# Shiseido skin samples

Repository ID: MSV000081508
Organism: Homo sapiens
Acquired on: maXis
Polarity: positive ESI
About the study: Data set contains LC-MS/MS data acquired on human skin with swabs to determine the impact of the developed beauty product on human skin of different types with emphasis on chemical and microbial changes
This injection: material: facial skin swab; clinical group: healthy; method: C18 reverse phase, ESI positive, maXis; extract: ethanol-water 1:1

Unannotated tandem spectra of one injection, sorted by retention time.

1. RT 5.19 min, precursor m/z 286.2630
strong (>30%): 268.262
medium (5-30%): 197.191 238.248 269.268
weak (<5%): 109.101 121.100 152.149 194.907 238.275 249.243 250.252 253.078 269.230 270.268

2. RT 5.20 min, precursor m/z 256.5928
strong (>30%): 178.054 191.021 227.080 236.087 245.091 254.100
medium (5-30%): 98.970 107.082 110.966 119.082 134.991 135.075 135.088 140.985 153.917 155.002 160.043 161.010 169.050 170.068 173.948 176.984 182.913 189.006 210.035 213.203 214.071 239.035

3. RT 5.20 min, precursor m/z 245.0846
strong (>30%): 108.993 135.074 145.016 158.992 169.046 178.048 178.094 191.915 209.060 227.079 227.108 236.088 237.087
medium (5-30%): 140.985 226.987

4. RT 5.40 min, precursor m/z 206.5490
strong (>30%): 105.032 197.013
medium (5-30%): 106.036 160.993 179.003 186.044 195.058 204.050
weak (<5%): 105.084 199.043 200.986

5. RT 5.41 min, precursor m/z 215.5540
strong (>30%): 105.032
medium (5-30%): 160.996 178.998 195.054 197.013 200.013 207.061
weak (<5%): 184.906 204.054

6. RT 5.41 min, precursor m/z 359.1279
strong (>30%): 341.131
medium (5-30%): 105.033 136.921 154.930 172.939 189.082 190.952 191.955 208.964 229.075 281.010 305.120 308.841 323.119 324.121 339.265 342.135 343.385 357.197
weak (<5%): 149.061 253.087 310.130 323.238 323.290 326.273 341.242 342.659 344.171

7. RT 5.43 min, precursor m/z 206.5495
strong (>30%): 105.035
medium (5-30%): 105.055 106.038 134.944 160.989 195.052 199.140
weak (<5%): 105.893 148.992

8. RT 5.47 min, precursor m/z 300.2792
strong (>30%): 282.278
medium (5-30%): 283.282
weak (<5%): 123.115 252.267 253.276 264.270 265.219

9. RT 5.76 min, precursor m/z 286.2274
strong (>30%): 104.069 105.076
medium (5-30%): 104.095 112.122 136.054 231.051 241.142 246.900 264.917 266.955 268.227 268.261 269.222 274.910 277.165 284.289

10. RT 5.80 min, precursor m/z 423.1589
strong (>30%): 405.159 406.168
medium (5-30%): 107.089 125.098 203.058 215.069 269.175 269.920 277.013 277.170 283.038 283.136 290.914 293.162 315.833 319.257 333.823 336.180 341.896 342.050 356.160 367.141 369.145 386.012 387.153 388.148 405.337 407.158

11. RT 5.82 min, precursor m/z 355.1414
strong (>30%): 142.940 153.014 171.033 205.116 213.122 215.179 266.147 279.224 286.891 289.171 290.904 293.224 295.104 299.078 323.385 338.989 353.176
medium (5-30%): 140.978 189.115 297.195

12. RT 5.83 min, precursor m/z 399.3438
strong (>30%): 296.295
medium (5-30%): 297.297

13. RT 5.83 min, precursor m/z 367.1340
strong (>30%): 243.163 279.179 287.188 305.200 349.134
medium (5-30%): 187.979 241.141 255.159 261.174 269.181 271.211 271.242 284.995 288.199 289.090 295.887 298.181 302.109 308.164 313.209 320.310 323.220 343.815 347.179 349.330 356.362 365.137
weak (<5%): 259.975

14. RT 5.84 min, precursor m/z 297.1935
strong (>30%): 84.971 91.057 152.942 237.163 237.223 243.268 263.900 266.918 267.912
medium (5-30%): 256.873

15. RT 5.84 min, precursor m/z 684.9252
strong (>30%): 89.057 103.073 117.089 131.106 133.087 147.100 161.117 175.125 219.157 263.186 682.376
medium (5-30%): 118.090 131.074 148.105 162.122 177.114 191.127 205.192 223.153 235.157 243.147 296.201 355.228 373.220 481.306 530.111 567.785 609.356

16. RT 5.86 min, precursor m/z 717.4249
strong (>30%): 89.060 99.044 117.091 133.084 147.100 147.115 194.123 203.061 330.714 334.205 338.997 354.175 441.350 445.286 455.032 477.819 531.251 553.364 574.802 594.689 609.689 628.758 714.443 714.967 715.476
medium (5-30%): 229.081 480.985 622.218

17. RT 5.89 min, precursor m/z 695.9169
strong (>30%): 89.058 101.059 103.075 191.132 227.123 249.173 309.278 338.671 504.601 622.021 692.950 693.464 693.964
medium (5-30%): 83.048 117.088 146.089 147.094 197.118 218.093 249.114 257.134 279.180 295.103 451.060 557.435 571.785 574.244 622.742

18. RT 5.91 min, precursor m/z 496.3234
strong (>30%): 184.072
medium (5-30%): 104.105 153.061 171.099 214.137 215.928 217.140 230.931 239.165 293.188 305.171 319.170 321.171 326.804 339.004 347.160 350.863 408.967 440.746 448.842 453.229 460.840 467.351 467.818 471.195 471.964 476.846 494.288

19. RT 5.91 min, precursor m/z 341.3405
strong (>30%): 296.293
medium (5-30%): 163.074 297.298 298.301
weak (<5%): 103.085 105.031 112.109 185.008 213.092 234.897 240.234 251.231 267.845 294.272 323.198 325.147 330.923 331.889 339.357

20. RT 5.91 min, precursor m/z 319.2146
strong (>30%): 99.007 121.096 241.943 253.958 301.212 302.213 306.898 308.902
medium (5-30%): 130.915 247.088 273.184 301.150 302.814 302.929 310.914

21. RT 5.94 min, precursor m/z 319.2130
strong (>30%): 107.089 157.925 240.112 282.895 284.135 299.897 301.206 310.912 317.288 317.687
medium (5-30%): 106.082 106.100 123.113 185.903 234.102 271.897 275.136 290.901 298.280 298.306 302.204 305.935

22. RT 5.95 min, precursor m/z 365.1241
strong (>30%): 111.115 136.065 162.089 211.205 237.143 262.147 271.031 308.921 313.252 334.369 343.150 354.229 354.365 354.884 357.715 363.291
medium (5-30%): 125.997 133.100 170.926 239.161 344.169

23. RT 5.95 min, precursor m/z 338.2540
strong (>30%): 140.901 296.287 296.764 296.933 298.278 321.172 322.385
medium (5-30%): 97.096 238.011 250.927 335.663

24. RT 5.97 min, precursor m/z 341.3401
strong (>30%): 296.295
medium (5-30%): 297.297
weak (<5%): 298.299 339.280

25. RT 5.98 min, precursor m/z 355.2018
strong (>30%): 107.068
medium (5-30%): 187.033 275.258 296.296
weak (<5%): 125.079 131.085 188.878 203.097 219.210 242.115 272.997 273.846 281.087 290.895 294.204 297.292 310.316 320.902 321.164 323.910 331.301 348.400 353.211

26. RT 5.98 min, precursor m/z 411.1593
strong (>30%): 225.150 241.148 243.161 331.215 349.221 393.167 394.167
medium (5-30%): 133.082 217.076 223.131 225.090 227.125 229.109 242.152 259.156 261.174 269.114 269.178 287.195 305.206 313.203 348.183 350.226 373.175 375.262 394.235 403.209 406.905

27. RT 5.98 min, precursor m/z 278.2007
strong (>30%): 84.960 135.117 137.129 168.888 173.127 223.163 248.949 251.931 261.234
medium (5-30%): 267.105

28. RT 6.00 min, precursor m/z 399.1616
strong (>30%): 225.152 301.208 319.220 363.147 381.160 382.162
medium (5-30%): 85.105 190.946 219.211 241.150 243.159 251.165 254.917 261.177 273.182 277.058 277.110 279.185 297.185 302.206 337.243 341.129 344.862 357.999 364.160 381.319 383.148 397.294

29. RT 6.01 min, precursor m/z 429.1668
strong (>30%): 331.214 369.164 371.168 411.183 412.172
medium (5-30%): 225.159 242.167 243.165 251.121 259.119 261.176 269.182 277.166 296.288 305.208 308.183 322.303 322.889 332.138 347.181 370.169 393.161 411.108 411.331 412.131 413.185 416.177 426.216

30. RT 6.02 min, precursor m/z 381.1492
strong (>30%): 192.899 195.117 210.959 212.971 223.131 225.155 233.064 239.127 243.165 259.155 261.174 271.160 279.190 283.215 287.200 295.166 297.246 298.244 301.202 303.210 303.238 319.208 360.362 363.156 379.238
medium (5-30%): 241.137 269.182 285.223

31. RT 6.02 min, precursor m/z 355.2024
strong (>30%): 107.068
medium (5-30%): 108.072 109.105 187.022 189.024 223.188 247.234 271.064 281.243 296.292 297.299 299.239 300.234 312.920 315.291 335.183 352.912 353.204 353.264
weak (<5%): 108.869

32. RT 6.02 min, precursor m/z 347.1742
strong (>30%): 267.233
medium (5-30%): 90.975 189.040 195.114 224.158 268.232 294.149 312.877 327.705 331.220 339.002 345.180
weak (<5%): 204.119 267.291 269.770 284.871

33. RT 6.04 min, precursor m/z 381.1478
strong (>30%): 244.169 277.169 283.193 301.208 303.234 319.218
medium (5-30%): 169.200 192.883 228.895 241.146 251.163 259.156 261.172 264.917 273.829 289.167 305.122 317.202 321.222 326.875 327.159 335.196 337.177 347.177 359.197 364.214 365.157 379.224

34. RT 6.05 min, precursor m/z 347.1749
strong (>30%): 267.230
medium (5-30%): 179.005 181.158 220.939 263.884 264.098 268.225 269.227 286.055 293.149 310.835 313.180 326.053 345.199 345.241
weak (<5%): 265.145 267.830 328.837

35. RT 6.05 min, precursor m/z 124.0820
strong (>30%): 112.036 124.085
medium (5-30%): 86.887 97.097

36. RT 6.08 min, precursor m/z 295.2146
strong (>30%): 277.214 278.217
medium (5-30%): 93.070 109.104 113.097 117.046 147.112 149.022 151.109 159.116 165.132 203.103 210.935 217.097 221.160 240.106 243.205 259.084 279.240
weak (<5%): 135.861 266.914

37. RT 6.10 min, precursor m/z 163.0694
strong (>30%): 102.983 105.032 145.048
medium (5-30%): 146.023

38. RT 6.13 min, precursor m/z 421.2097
strong (>30%): 341.266 419.177
medium (5-30%): 104.073 197.130 240.988 272.831 286.126 289.234 321.131 322.886 342.280 343.273 369.282 370.694 382.855 403.927
weak (<5%): 163.054 164.991 186.017 221.057 272.202 277.004 365.138 366.143 401.161 401.201 402.167 402.345

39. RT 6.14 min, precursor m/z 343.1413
strong (>30%): 105.032 163.074 341.352
medium (5-30%): 164.076 296.290 297.296
weak (<5%): 109.100 117.054 173.138 239.243 256.960 263.143 282.883 285.093 298.291 316.224 341.410

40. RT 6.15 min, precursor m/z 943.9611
strong (>30%): 89.058 314.676 349.198 353.241 361.134 421.275 437.183 443.176 444.204 464.296 485.776 486.847 511.841 530.271 561.341 582.853 586.179 657.395 723.374 729.840 743.545 800.200 807.163 828.770 851.226 882.477 895.564 923.707

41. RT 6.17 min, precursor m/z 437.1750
strong (>30%): 383.162 419.177 421.182 435.279
medium (5-30%): 101.060 123.114 154.073 175.123 216.932 222.964 251.090 251.910 258.077 277.994 281.168 320.191 329.868 329.891 348.203 358.370 365.153 370.379 384.162 398.961 419.258 420.170 420.209 427.788

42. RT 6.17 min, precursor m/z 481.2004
strong (>30%): 225.152 261.173 331.216 401.261
medium (5-30%): 87.043 121.066 133.082 185.071 223.137 225.183 241.149 243.168 246.010 251.082 254.911 268.951 287.188 313.026 313.203 346.198 349.150 375.240 402.251 411.035 419.265 420.276 421.264 478.315

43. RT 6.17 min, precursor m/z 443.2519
strong (>30%): 363.310
medium (5-30%): 89.056 96.083 133.085 151.094 177.143 195.135 269.173 364.316 375.009 377.226 401.174 407.197 419.177 424.174 435.798 441.154 441.187
weak (<5%): 86.093 95.046 272.156 275.114 297.007 306.927 331.167 385.151 425.299 437.189

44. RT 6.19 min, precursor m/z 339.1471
strong (>30%): 296.291
medium (5-30%): 93.119 142.939 256.913 261.230 275.151 308.906 337.110 337.231

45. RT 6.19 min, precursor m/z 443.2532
strong (>30%): 220.973 363.307
medium (5-30%): 89.059 95.084 130.040 133.080 145.103 195.119 202.971 235.086 235.125 248.990 257.005 257.256 265.072 296.813 303.039 333.097 353.712 363.265 363.382 364.313 398.203 419.171 423.167 423.747 424.281 437.274

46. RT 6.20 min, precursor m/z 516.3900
strong (>30%): 117.094 179.112 192.954 216.136 238.140 275.114 290.972 293.127 306.150 312.273 387.926 460.528 485.245 497.143 497.199 498.237 513.590 516.391
medium (5-30%): 99.077 101.057 133.081 147.100 177.110 281.242 320.175 429.256 504.057 513.345

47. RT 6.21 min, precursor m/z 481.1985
strong (>30%): 262.177 277.166 331.213 349.225 357.235 401.248
medium (5-30%): 147.093 177.115 241.144 243.153 261.143 261.174 271.206 284.927 286.163 291.212 303.103 325.264 358.243 359.239 371.166 389.697 394.486 420.276 427.446 438.194 458.235 479.298

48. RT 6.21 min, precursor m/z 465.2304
strong (>30%): 198.966 385.295
medium (5-30%): 133.088 151.150 163.118 188.103 199.968 242.934 242.952 263.142 267.169 284.861 311.092 324.802 337.071 354.802 355.076 356.077 364.857 386.287 387.299 388.233 392.808 407.240 420.841 445.317 463.302 463.332

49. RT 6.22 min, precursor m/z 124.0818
strong (>30%): 124.086
medium (5-30%): 123.078 124.038
weak (<5%): 123.661

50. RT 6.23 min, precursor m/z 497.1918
strong (>30%): 89.058 192.949 239.093 254.946 272.956 275.116 293.126 294.131 309.281
medium (5-30%): 85.064 117.090 133.085 177.113 181.000 210.114 259.139 266.083 270.286 271.178 290.969 300.916 303.110 385.078 479.195 480.254 494.375 494.937 495.319

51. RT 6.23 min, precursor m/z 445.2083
strong (>30%): 202.960 220.974 333.096 363.311
medium (5-30%): 152.060 203.965 208.107 221.054 221.974 222.969 233.073 235.126 246.923 268.971 296.201 315.037 333.064 334.103 339.104 364.310 365.311 368.883 401.269 407.351 419.226 428.172 429.336 443.298
